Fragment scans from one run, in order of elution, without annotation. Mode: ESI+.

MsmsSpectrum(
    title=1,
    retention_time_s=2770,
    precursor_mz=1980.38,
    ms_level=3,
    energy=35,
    data=[(1976.091,273),(1974.684,999),(1970.531,88),(1963.634,348),(1900.892,947),(1883.358,139),(1875.760,135),(1850.374,305),(1844.642,212),(1836.186,108),(1817.627,76),(1778.768,399),(1765.030,150),(1764.188,152)]
)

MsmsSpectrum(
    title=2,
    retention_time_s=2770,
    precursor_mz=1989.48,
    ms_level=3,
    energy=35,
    data=[(1987.281,999),(1985.608,388),(1977.543,171),(1965.162,142),(1959.446,48),(1955.657,145),(1954.146,134),(1936.981,97),(1918.160,81),(1907.312,162),(1889.471,61),(1888.008,54),(1868.809,150),(1816.458,47)]
)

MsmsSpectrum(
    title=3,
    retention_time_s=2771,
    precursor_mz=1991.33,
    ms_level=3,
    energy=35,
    data=[(1983.679,275),(1982.671,999),(1979.131,770),(1975.393,259),(1972.432,147),(1971.747,87),(1965.011,415),(1958.207,107),(1948.592,266),(1941.208,750),(1936.464,110),(1898.686,81),(1896.134,75),(1850.632,108)]
)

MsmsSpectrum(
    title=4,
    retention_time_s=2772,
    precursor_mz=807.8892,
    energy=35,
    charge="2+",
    data=[(1297.638,103),(1222.273,119),(1025.176,156),(1024.507,376),(1002.493,999),(984.656,209),(976.418,220),(959.475,131),(935.901,180),(846.708,112),(793.794,147),(697.228,106),(684.473,121),(613.239,428)]
)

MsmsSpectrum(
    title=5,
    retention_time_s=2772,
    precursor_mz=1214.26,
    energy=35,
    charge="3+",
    data=[(1989.243,999),(1962.448,631),(1959.664,347),(1921.169,700),(1772.115,307),(1631.966,342),(1631.297,549),(1587.779,558),(1508.844,522),(1455.386,249),(1451.375,703),(1442.326,253),(1419.672,500),(1153.499,308)]
)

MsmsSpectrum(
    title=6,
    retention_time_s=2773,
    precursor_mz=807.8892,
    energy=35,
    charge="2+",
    data=[(1172.590,89),(1024.639,89),(1003.579,58),(1002.494,999),(613.376,481)]
)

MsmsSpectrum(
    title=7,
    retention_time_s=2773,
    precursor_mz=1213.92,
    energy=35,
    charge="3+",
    data=[(1999.861,112),(1998.467,108),(1993.297,120),(1953.856,70),(1951.583,55),(1939.528,999),(1926.226,74),(1915.557,53),(1914.590,51),(1873.771,366),(1856.154,58),(1817.686,48),(1587.874,49)]
)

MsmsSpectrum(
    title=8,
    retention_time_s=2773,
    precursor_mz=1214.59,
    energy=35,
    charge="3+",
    data=[(1982.644,125),(1980.001,128),(1961.630,121),(1958.233,178),(1957.099,116),(1948.674,119),(1936.496,486),(1892.335,999),(1881.917,137),(1849.620,425),(1631.934,251),(1588.246,181),(1455.532,165),(1451.583,197)]
)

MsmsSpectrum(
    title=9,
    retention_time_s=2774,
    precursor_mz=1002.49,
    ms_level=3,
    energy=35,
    data=[(984.420,999),(966.430,109),(871.377,854),(853.464,239),(792.604,150),(789.516,112),(724.423,130),(720.292,110),(706.389,183),(661.942,135),(595.511,208),(584.247,224),(512.367,357),(510.253,155)]
)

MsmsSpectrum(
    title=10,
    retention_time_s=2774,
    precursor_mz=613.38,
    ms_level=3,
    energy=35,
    data=[(595.125,883),(585.310,888),(514.243,352),(511.239,527),(500.281,999),(496.306,402),(482.374,969),(470.406,556),(454.011,387),(443.329,337),(399.363,642),(382.899,422),(371.014,550),(286.114,438)]
)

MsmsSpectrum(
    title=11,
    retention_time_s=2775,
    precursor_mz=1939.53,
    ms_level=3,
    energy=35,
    data=[(1930.564,95),(1915.725,174),(1909.392,65),(1899.817,385),(1898.316,77),(1891.770,252),(1857.301,999),(1843.667,53),(1832.854,263),(1832.211,289),(1784.461,252),(1755.015,459),(1642.885,51),(998.462,71)]
)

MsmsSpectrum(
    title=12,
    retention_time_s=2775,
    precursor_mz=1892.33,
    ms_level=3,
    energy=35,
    data=[(1890.756,85),(1881.446,85),(1880.342,254),(1866.079,174),(1844.775,234),(1832.747,85),(1798.030,162),(1792.209,214),(1769.092,158),(1758.048,999),(1731.092,527),(1721.557,109),(1659.730,184),(1637.318,101)]
)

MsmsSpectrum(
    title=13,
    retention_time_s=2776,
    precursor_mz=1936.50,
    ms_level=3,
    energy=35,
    data=[(1934.275,449),(1926.193,73),(1919.694,76),(1915.238,141),(1885.295,51),(1873.956,51),(1858.576,999),(1843.730,128),(1743.010,219)]
)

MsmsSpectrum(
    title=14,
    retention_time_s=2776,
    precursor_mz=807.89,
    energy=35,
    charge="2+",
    data=[(1298.910,79),(1172.341,201),(1067.090,73),(1024.472,90),(1002.419,999),(1001.646,108),(954.515,65),(892.132,67),(890.478,79),(798.467,77),(793.073,106),(755.277,67),(613.355,337),(482.308,69)]
)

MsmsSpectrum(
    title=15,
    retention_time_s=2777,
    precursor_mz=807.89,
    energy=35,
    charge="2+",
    data=[(1172.792,65),(1172.163,52),(1003.488,83),(1002.506,999),(792.436,56),(613.398,509)]
)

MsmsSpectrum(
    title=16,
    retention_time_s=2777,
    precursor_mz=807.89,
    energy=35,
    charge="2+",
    data=[(1173.649,84),(1004.472,167),(1003.526,999),(1002.511,607),(614.360,195),(613.401,499),(442.797,83)]
)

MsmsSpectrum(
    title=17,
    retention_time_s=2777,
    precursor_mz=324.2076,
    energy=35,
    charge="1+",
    data=[(268.102,999)]
)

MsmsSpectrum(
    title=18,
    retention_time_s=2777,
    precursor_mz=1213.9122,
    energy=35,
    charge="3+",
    data=[(1995.329,999),(1992.338,52),(1987.868,202),(1980.248,43),(1974.207,113),(1970.588,87),(1969.004,98),(1966.110,72),(1963.060,52),(1951.986,80),(1945.699,43),(1932.447,95)]
)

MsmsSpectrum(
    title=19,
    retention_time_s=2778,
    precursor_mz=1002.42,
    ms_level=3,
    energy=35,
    data=[(984.422,999),(966.505,182),(871.509,905),(853.673,168),(835.427,165),(724.612,99),(613.345,121),(595.469,257),(577.462,108),(546.214,189),(512.079,639),(493.970,120),(484.295,115),(449.316,127)]
)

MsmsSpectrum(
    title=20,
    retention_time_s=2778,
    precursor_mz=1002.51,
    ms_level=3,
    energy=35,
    data=[(984.513,593),(966.475,97),(871.420,999),(853.345,473),(843.486,90),(742.290,361),(724.402,410),(706.265,153),(659.451,86),(643.391,120),(613.555,84),(595.447,189),(512.275,253),(510.345,104)]
)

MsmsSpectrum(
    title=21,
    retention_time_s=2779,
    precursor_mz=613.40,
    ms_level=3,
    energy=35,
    data=[(595.362,999),(585.315,834),(568.403,214),(567.273,163),(500.299,733),(496.151,546),(482.334,763),(470.317,227),(468.186,253),(464.280,150),(453.288,169),(399.346,189),(398.415,246),(385.168,151)]
)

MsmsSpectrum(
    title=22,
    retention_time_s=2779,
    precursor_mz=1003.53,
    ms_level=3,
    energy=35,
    data=[(985.535,863),(949.092,165),(872.512,999),(871.550,224),(854.597,639),(853.782,395),(844.264,195),(743.367,540),(742.171,255),(725.325,539),(595.095,193),(539.308,159),(513.426,190),(495.506,179)]
)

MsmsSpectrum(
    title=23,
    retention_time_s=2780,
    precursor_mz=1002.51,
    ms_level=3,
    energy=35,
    data=[(984.626,627),(960.587,223),(871.386,999),(853.528,446),(809.436,189),(774.322,191),(742.536,626),(706.525,272),(696.564,231),(661.280,786),(595.353,226),(579.274,244),(512.091,346),(403.360,226)]
)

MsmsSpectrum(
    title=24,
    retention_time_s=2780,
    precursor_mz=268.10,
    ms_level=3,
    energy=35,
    data=[(252.157,53),(212.049,999)]
)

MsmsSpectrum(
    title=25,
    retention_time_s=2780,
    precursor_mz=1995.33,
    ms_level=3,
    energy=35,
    data=[(1992.563,306),(1989.666,62),(1987.837,999),(1985.234,49),(1979.205,106),(1977.923,223),(1976.083,129),(1939.223,50),(1921.293,80),(1909.099,344),(1908.232,207),(1903.560,44),(1889.437,256),(1794.921,79)]
)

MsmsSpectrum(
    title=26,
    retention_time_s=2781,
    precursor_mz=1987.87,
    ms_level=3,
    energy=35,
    data=[(1973.650,343),(1966.013,183),(1955.596,150),(1951.965,179),(1940.963,324),(1937.077,408),(1935.677,181),(1919.439,148),(1906.660,165),(1896.189,599),(1893.455,211),(1881.685,999),(1843.270,145),(1795.832,238)]
)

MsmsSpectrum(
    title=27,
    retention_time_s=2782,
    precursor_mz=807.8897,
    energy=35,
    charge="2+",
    data=[(1173.570,81),(1172.712,65),(1003.577,597),(1002.489,999),(742.731,46),(614.365,252),(613.304,660)]
)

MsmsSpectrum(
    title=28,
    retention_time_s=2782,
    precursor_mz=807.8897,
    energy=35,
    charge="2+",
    data=[(1357.009,49),(1224.252,60),(1173.281,178),(1005.445,82),(1004.615,493),(1003.477,999),(1002.437,351),(780.881,192),(615.335,201),(614.539,307),(613.353,448),(596.147,47),(586.436,97),(398.416,79)]
)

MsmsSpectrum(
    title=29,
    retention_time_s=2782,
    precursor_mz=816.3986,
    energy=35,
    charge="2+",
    data=[(1172.768,408),(976.516,999),(962.787,431),(958.613,486),(920.630,452),(879.201,693),(868.471,346),(856.087,535),(800.297,316),(799.186,404),(798.306,423),(751.017,365),(678.754,298),(395.304,322)]
)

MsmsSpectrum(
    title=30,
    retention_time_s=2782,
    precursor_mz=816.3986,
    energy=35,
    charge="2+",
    data=[(1212.354,197),(1166.773,321),(1141.106,223),(977.403,323),(975.406,301),(902.876,666),(799.945,292),(798.929,999),(780.435,415),(730.450,228),(694.131,457),(611.082,202),(586.313,267),(442.437,567)]
)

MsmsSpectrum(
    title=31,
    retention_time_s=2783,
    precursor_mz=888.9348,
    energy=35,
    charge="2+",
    data=[(1757.831,240),(1293.195,999),(1285.820,226),(1217.374,464),(1002.659,912),(975.869,369),(870.192,320),(853.637,494),(800.407,339),(775.561,470),(768.630,453),(747.665,888),(726.634,243),(473.963,747)]
)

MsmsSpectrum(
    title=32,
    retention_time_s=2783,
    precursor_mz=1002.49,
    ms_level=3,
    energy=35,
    data=[(984.505,481),(871.789,238),(871.160,999),(853.387,807),(843.607,214),(835.224,288),(817.707,178),(742.448,692),(724.427,742),(706.327,219),(643.421,257),(613.370,262),(528.137,243),(512.282,309)]
)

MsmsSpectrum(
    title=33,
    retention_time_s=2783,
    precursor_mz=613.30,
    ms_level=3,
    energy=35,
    data=[(595.384,553),(585.357,999),(568.390,257),(514.255,292),(511.198,180),(500.218,849),(498.287,278),(496.163,365),(482.370,650),(468.273,310),(453.314,132),(443.342,162),(399.292,228),(383.163,152)]
)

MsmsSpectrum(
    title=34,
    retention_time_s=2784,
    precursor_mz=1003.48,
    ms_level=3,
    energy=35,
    data=[(985.514,454),(872.484,956),(871.642,365),(854.571,851),(843.652,386),(775.424,396),(743.392,999),(707.094,451),(644.384,351),(466.359,647),(453.316,360),(365.235,357),(360.116,367),(320.001,946)]
)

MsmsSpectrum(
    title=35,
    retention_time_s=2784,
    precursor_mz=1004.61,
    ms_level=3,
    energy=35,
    data=[(986.527,999),(950.483,372),(873.264,427),(855.406,527),(769.148,185),(744.275,333),(707.246,179),(645.719,221),(643.281,197),(641.239,221),(616.980,275),(534.642,192),(513.357,170),(370.120,164)]
)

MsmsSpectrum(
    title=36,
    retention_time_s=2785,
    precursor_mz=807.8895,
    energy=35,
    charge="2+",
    data=[(1173.619,51),(1172.509,133),(1003.568,308),(1002.509,999),(742.477,40),(614.399,102),(613.293,557)]
)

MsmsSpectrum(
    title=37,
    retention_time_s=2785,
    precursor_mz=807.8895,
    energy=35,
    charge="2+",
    data=[(1355.740,71),(1174.454,89),(1173.605,146),(1126.488,41),(1004.466,667),(1003.501,999),(1002.435,449),(984.566,42),(868.569,44),(789.030,49),(615.415,121),(614.326,463),(613.343,525)]
)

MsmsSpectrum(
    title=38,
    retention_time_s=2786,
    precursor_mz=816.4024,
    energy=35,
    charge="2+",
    data=[(1144.115,470),(1000.921,415),(917.217,559),(915.488,368),(877.637,353),(876.543,746),(849.112,398),(798.668,440),(797.879,999),(781.370,390),(772.578,370),(762.370,398),(754.368,664),(730.635,403)]
)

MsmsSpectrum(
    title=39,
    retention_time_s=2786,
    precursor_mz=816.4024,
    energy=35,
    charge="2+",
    data=[(1113.076,349),(921.602,491),(904.492,999),(898.037,777),(894.194,615),(876.550,361),(854.492,432),(799.782,430),(797.187,388),(780.460,396),(770.308,370),(758.803,418),(755.491,571),(655.556,466)]
)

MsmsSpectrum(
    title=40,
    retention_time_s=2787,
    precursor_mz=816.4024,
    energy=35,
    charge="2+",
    data=[(1162.442,396),(1141.832,581),(1076.670,296),(1066.155,545),(1001.916,285),(909.277,512),(906.466,993),(857.676,999),(808.083,493),(798.922,517),(794.795,675),(738.058,254),(734.644,522),(704.388,541)]
)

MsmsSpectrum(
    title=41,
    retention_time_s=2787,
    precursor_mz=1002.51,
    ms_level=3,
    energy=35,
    data=[(984.491,544),(966.547,76),(889.497,99),(871.430,999),(853.435,246),(835.384,168),(742.391,389),(724.447,201),(706.431,88),(613.101,84),(595.452,156),(577.455,66),(512.341,245),(326.198,68)]
)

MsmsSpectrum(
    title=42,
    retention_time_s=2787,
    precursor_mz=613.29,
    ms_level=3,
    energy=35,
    data=[(595.441,999),(585.386,777),(568.409,243),(567.266,350),(514.321,224),(500.335,960),(498.222,309),(496.274,526),(482.183,733),(468.284,395),(454.214,226),(443.418,157),(399.119,316),(383.208,166)]
)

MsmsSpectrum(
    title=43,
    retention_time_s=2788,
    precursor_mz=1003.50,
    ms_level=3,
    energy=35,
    data=[(985.372,939),(872.435,999),(871.481,499),(854.345,484),(853.210,354),(836.292,282),(743.392,503),(725.448,468),(661.516,276),(596.364,165),(513.454,184),(511.629,208),(430.965,195),(399.217,152)]
)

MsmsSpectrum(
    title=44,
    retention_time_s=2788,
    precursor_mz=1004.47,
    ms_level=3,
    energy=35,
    data=[(986.608,435),(968.419,249),(872.376,491),(855.564,999),(744.687,253),(715.504,311),(597.119,273),(596.167,429),(584.308,257),(559.614,523),(515.457,317),(514.056,589),(498.360,329),(480.248,316)]
)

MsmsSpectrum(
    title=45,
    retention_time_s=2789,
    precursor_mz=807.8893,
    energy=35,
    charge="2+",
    data=[(1174.325,158),(1173.527,99),(1094.958,93),(1004.474,999),(1003.476,764),(1002.551,734),(949.374,165),(912.643,133),(856.808,183),(824.196,186),(759.671,223),(615.466,389),(614.359,785),(613.424,449)]
)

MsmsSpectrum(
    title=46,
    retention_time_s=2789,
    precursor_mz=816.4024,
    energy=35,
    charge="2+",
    data=[(1084.735,504),(920.508,343),(902.512,472),(901.494,812),(887.461,423),(876.769,999),(868.075,443),(793.393,694),(758.716,403),(755.585,430),(754.857,832),(729.508,375),(685.128,332),(656.510,413)]
)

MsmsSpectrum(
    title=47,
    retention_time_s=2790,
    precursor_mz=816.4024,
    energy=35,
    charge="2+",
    data=[(990.168,542),(976.624,370),(885.774,302),(877.409,345),(876.370,313),(874.847,329),(798.306,606),(784.394,319),(780.715,999),(758.781,369),(755.506,837),(753.294,322),(686.163,434),(626.997,288)]
)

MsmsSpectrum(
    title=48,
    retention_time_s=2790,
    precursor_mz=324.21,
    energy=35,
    data=[(268.244,999)]
)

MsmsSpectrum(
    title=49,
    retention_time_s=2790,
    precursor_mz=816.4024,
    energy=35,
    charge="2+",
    data=[(1150.123,476),(1105.460,503),(1086.719,511),(1065.704,636),(1003.094,999),(988.729,578),(977.359,676),(976.060,686),(934.057,657),(901.294,507),(860.594,788),(799.239,847),(793.639,848),(721.915,587)]
)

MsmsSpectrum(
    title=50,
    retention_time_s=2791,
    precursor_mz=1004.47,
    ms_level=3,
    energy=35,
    data=[(957.729,314),(907.503,425),(873.653,636),(872.494,304),(855.272,999),(427.159,600),(385.317,77)]
)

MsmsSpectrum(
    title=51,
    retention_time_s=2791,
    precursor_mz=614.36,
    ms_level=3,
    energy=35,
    data=[(596.405,476),(586.450,684),(585.715,999),(567.992,392),(526.486,227),(511.161,248),(501.099,403),(500.234,223),(497.420,377),(483.073,923),(453.346,363),(438.311,219),(399.181,297),(385.510,195)]
)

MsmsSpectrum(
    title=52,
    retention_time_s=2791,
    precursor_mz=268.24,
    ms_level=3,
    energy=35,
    data=[(252.091,64),(212.040,999)]
)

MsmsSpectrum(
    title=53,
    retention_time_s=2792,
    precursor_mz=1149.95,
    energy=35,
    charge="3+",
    data=[(1995.092,393),(1991.582,839),(1984.676,162),(1982.254,479),(1971.990,839),(1967.965,193),(1965.148,178),(1886.799,168),(1552.869,527),(1552.129,999),(1466.827,486),(1466.002,839),(1457.907,203),(924.699,391)]
)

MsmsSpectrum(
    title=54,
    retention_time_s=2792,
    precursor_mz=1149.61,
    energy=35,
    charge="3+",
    data=[(1997.499,173),(1994.713,190),(1993.802,210),(1964.070,681),(1945.485,236),(1906.887,198),(1901.533,165),(1817.586,178),(1814.086,203),(1552.094,999),(1465.993,490),(1457.606,164),(925.211,180),(924.546,256)]
)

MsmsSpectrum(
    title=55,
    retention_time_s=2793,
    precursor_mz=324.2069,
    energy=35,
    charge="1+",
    data=[(268.177,999)]
)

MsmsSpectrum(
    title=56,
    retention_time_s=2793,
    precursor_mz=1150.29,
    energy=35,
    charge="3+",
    data=[(1998.435,66),(1996.424,694),(1990.123,999),(1988.467,130),(1968.731,127),(1931.019,161),(1920.255,62),(1553.436,55),(1552.508,190),(1467.144,58),(1466.366,89),(1452.445,46)]
)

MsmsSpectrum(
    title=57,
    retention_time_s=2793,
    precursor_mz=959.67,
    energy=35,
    data=[(941.110,187),(939.809,999),(933.688,703),(921.347,176),(917.903,501),(901.509,317),(900.209,278),(896.668,233),(889.385,355),(849.575,643),(667.492,265),(656.314,190),(615.191,205),(599.626,309)]
)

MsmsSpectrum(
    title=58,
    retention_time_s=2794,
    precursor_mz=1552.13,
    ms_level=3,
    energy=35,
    data=[(1533.725,900),(1371.262,397),(1294.376,869),(1236.959,514),(1216.027,133),(1147.299,431),(1035.705,133),(1003.222,373),(899.580,472),(879.733,488),(851.658,332),(591.912,589),(557.112,561),(452.106,999)]
)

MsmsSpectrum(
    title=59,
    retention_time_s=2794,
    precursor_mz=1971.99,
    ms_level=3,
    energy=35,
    data=[(1969.640,999),(1954.388,192),(1948.479,140),(1946.150,320),(1942.322,151),(1929.062,612),(1910.196,368),(1907.008,142),(1904.994,245),(1902.584,107),(1899.975,133),(1899.062,94),(1754.339,105),(1712.031,117)]
)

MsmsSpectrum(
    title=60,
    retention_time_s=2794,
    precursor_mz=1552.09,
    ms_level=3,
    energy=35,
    data=[(1533.728,999),(1412.766,199),(1381.333,563),(1337.058,165),(1310.220,319),(1295.496,170),(1293.986,506),(1264.818,401),(1239.786,581),(1237.858,228),(1210.262,180),(1055.659,206),(684.329,309),(636.341,168)]
)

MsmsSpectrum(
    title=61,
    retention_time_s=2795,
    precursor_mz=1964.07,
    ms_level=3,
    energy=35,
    data=[(1957.722,604),(1952.939,70),(1943.702,145),(1938.790,59),(1937.368,248),(1936.430,999),(1928.790,681),(1927.974,89),(1923.026,360),(1909.288,184),(1896.909,787),(1855.529,58),(1849.460,116),(1698.087,71)]
)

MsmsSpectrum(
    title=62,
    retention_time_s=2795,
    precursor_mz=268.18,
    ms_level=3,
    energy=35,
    data=[(252.143,47),(212.108,999)]
)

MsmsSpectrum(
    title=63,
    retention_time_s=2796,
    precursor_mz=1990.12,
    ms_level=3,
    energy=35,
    data=[(1982.810,353),(1976.895,203),(1971.867,78),(1966.254,94),(1963.997,120),(1952.944,94),(1948.200,999),(1941.843,91),(1917.387,101),(1915.782,100),(1911.407,97),(1900.298,162),(1858.917,70),(1798.035,154)]
)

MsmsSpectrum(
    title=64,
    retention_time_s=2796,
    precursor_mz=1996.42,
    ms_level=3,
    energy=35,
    data=[(1996.408,86),(1986.779,100),(1963.973,999),(1962.899,313),(1936.974,41),(1894.455,200),(1841.270,66)]
)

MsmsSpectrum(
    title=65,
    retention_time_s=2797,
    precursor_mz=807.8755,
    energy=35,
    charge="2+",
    data=[(1270.648,359),(1074.572,570),(1042.134,345),(1010.188,146),(1002.560,999),(789.681,563),(781.212,237),(750.945,186),(733.523,394),(613.175,244),(587.550,199),(585.470,154),(506.833,167),(440.419,165)]
)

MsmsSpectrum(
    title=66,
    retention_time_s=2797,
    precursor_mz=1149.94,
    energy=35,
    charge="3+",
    data=[(1999.664,142),(1991.593,144),(1989.529,427),(1986.723,132),(1972.356,283),(1944.516,999),(1598.688,180),(1553.068,302),(1552.189,962),(1466.437,550),(1465.669,217),(1457.721,165),(1452.278,161),(924.854,299)]
)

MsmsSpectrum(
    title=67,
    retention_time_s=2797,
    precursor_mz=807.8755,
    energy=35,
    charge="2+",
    data=[(1270.730,84),(1172.345,143),(1075.556,131),(1074.510,401),(1003.555,101),(1002.506,999),(1000.150,55),(919.730,49),(790.262,58),(742.349,100),(613.413,381),(541.293,45),(524.539,51),(523.459,84)]
)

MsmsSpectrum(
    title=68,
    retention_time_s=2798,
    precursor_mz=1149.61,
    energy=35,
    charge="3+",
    data=[(1979.374,728),(1977.451,99),(1976.385,184),(1968.592,122),(1962.574,155),(1959.685,265),(1927.323,246),(1598.718,139),(1552.111,999),(1543.221,118),(1466.024,603),(1457.155,130),(1452.316,105),(924.458,190)]
)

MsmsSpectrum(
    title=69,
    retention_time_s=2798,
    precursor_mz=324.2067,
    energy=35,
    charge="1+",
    data=[(268.170,999)]
)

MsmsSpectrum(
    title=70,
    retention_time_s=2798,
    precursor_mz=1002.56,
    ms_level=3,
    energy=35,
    data=[(966.327,555),(889.146,500),(871.478,999),(853.154,664),(796.759,420),(756.512,727),(741.772,484),(724.729,559),(678.375,500),(661.029,394),(641.579,241),(532.365,468),(510.030,450),(417.350,884)]
)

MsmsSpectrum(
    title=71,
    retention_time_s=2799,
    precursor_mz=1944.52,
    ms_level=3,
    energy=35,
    data=[(1941.026,578),(1937.506,621),(1930.161,230),(1913.283,168),(1910.315,618),(1906.192,603),(1865.032,218),(1861.060,111),(1855.181,265),(1839.716,357),(1836.311,999),(1834.613,404),(1824.708,165),(1796.849,780)]
)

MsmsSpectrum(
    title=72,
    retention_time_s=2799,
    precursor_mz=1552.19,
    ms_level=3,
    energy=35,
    data=[(1457.312,256),(1369.100,749),(1336.520,441),(1332.890,999),(1315.254,333),(1181.944,96),(747.604,298),(498.306,450)]
)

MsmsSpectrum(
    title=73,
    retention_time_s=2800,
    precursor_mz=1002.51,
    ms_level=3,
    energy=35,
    data=[(984.494,999),(966.441,266),(898.778,201),(871.510,872),(742.245,294),(724.428,260),(716.500,449),(677.392,439),(625.452,325),(613.689,288),(595.445,525),(577.327,208),(563.455,370),(512.272,346)]
)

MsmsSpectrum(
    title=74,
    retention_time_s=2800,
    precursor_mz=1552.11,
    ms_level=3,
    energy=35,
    data=[(1545.975,137),(1477.100,999),(1430.498,164),(1372.779,453),(1358.616,943),(1356.850,328),(1347.893,107),(1192.232,258),(1170.653,481),(1144.877,465),(935.995,182),(736.453,628),(674.841,99),(611.740,296)]
)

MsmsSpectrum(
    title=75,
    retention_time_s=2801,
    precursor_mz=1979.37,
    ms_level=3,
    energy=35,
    data=[(1976.488,214),(1971.750,999),(1970.615,231),(1945.044,70),(1944.010,337),(1926.569,123),(1909.873,93),(1903.704,94),(1892.520,79)]
)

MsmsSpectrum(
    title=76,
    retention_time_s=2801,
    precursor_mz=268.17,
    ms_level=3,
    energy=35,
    data=[(252.199,75),(212.131,999)]
)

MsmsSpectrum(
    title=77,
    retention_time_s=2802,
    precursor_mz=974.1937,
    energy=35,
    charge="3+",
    data=[(1978.092,126),(1962.444,48),(1955.729,225),(1941.535,49),(1318.452,83),(1203.479,999),(1073.560,67),(924.943,159),(516.234,43)]
)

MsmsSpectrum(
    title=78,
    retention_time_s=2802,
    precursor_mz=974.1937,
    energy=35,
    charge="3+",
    data=[(1991.640,71),(1984.270,262),(1983.525,82),(1972.140,142),(1964.420,114),(1962.656,141),(1950.496,168),(1894.465,187),(1876.422,114),(1268.086,120),(1204.292,308),(1203.477,999),(924.700,116),(917.347,78)]
)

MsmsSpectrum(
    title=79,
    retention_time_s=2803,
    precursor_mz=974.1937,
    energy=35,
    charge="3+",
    data=[(1987.733,42),(1978.929,107),(1946.084,43),(1318.192,69),(1268.404,48),(1267.690,61),(1258.933,100),(1203.220,999),(1073.439,104),(924.589,73)]
)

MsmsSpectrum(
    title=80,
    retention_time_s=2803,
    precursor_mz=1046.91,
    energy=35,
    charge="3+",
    data=[(1999.487,974),(1960.380,999),(1930.448,522),(1177.355,471),(1035.485,579),(1032.106,858),(1030.894,424),(1029.742,448),(1004.505,869),(998.869,549),(998.119,494),(989.401,517),(988.795,690),(895.444,727)]
)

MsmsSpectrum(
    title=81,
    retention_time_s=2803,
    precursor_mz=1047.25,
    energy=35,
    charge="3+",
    data=[(1986.898,403),(1967.590,273),(1956.517,498),(1326.016,333),(1325.036,294),(1263.885,278),(1176.574,291),(1031.877,429),(1029.633,379),(1004.284,332),(998.334,999),(988.993,418),(966.066,259),(895.775,309)]
)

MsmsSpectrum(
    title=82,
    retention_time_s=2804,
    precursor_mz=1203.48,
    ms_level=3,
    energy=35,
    data=[(1172.136,67),(1164.762,81),(1147.837,65),(1146.912,97),(1138.108,142),(1128.633,300),(1119.459,69),(1074.534,103),(1073.514,999),(1064.519,112),(1009.341,63),(733.483,98),(720.509,71),(684.551,108)]
)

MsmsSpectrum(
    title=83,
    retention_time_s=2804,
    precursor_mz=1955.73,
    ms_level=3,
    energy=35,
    data=[(1953.097,671),(1950.784,136),(1945.830,160),(1944.476,200),(1932.058,166),(1930.278,999),(1927.717,776),(1919.031,360),(1901.386,260),(1899.132,130),(1897.688,200),(1867.937,87),(1864.139,55),(1820.163,354)]
)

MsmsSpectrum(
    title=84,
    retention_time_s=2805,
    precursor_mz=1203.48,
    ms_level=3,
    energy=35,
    data=[(1188.309,138),(1164.731,178),(1137.809,321),(1119.449,415),(1114.721,292),(1073.593,999),(1072.847,401),(942.412,150),(933.759,203),(795.211,157),(777.600,184),(695.664,212),(649.412,163),(553.065,186)]
)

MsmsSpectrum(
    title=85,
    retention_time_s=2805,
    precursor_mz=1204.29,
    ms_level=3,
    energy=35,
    data=[(1138.430,308),(1120.210,316),(1105.091,339),(1074.467,999),(1073.371,436),(1055.531,168),(966.431,159),(937.127,257),(906.641,93),(904.193,98),(850.382,167),(627.725,136),(570.172,105),(361.310,242)]
)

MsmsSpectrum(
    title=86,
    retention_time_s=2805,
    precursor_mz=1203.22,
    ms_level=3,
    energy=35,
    data=[(1172.672,63),(1146.721,194),(1119.035,61),(1073.524,999),(1041.355,73),(1035.517,66),(1008.603,221),(990.627,60),(950.266,168),(942.458,51),(905.686,64),(901.193,143),(684.448,63),(439.677,50)]
)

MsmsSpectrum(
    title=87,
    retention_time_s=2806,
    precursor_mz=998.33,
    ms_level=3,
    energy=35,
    data=[(990.207,140),(989.270,970),(965.383,363),(959.341,379),(934.750,169),(895.741,999),(877.606,149),(789.751,131),(750.608,109),(725.704,202),(679.692,197),(466.366,132)]
)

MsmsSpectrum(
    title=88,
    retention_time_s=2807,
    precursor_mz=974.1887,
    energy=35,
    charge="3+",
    data=[(1971.014,50),(1958.103,61),(1946.741,90),(1938.752,116),(1924.144,145),(1909.633,658),(1268.308,96),(1203.423,999),(1119.453,42),(1073.492,90),(925.146,71),(924.485,78)]
)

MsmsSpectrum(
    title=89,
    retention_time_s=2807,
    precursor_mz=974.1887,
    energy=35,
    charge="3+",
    data=[(1948.741,59),(1318.552,80),(1268.045,112),(1204.295,181),(1203.530,999),(1073.553,77),(924.840,141),(916.988,43),(498.325,51)]
)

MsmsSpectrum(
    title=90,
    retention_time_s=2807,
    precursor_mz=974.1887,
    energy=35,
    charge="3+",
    data=[(1997.607,163),(1990.012,101),(1980.829,133),(1979.595,65),(1970.425,55),(1944.523,304),(1935.971,186),(1318.222,71),(1267.756,84),(1258.685,67),(1203.240,999),(1073.570,121),(924.607,112)]
)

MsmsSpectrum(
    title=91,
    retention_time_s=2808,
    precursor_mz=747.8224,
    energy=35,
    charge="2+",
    data=[(1379.983,341),(1379.297,999),(1051.361,266),(962.704,186),(940.435,222),(904.412,255),(861.685,186),(805.511,278),(798.745,190),(720.265,174),(700.782,184),(690.256,312),(591.427,385),(545.394,190)]
)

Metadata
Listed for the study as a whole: food metagenome, blank sample
MS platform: LTQ-FT (Thermo Fisher Scientific)
This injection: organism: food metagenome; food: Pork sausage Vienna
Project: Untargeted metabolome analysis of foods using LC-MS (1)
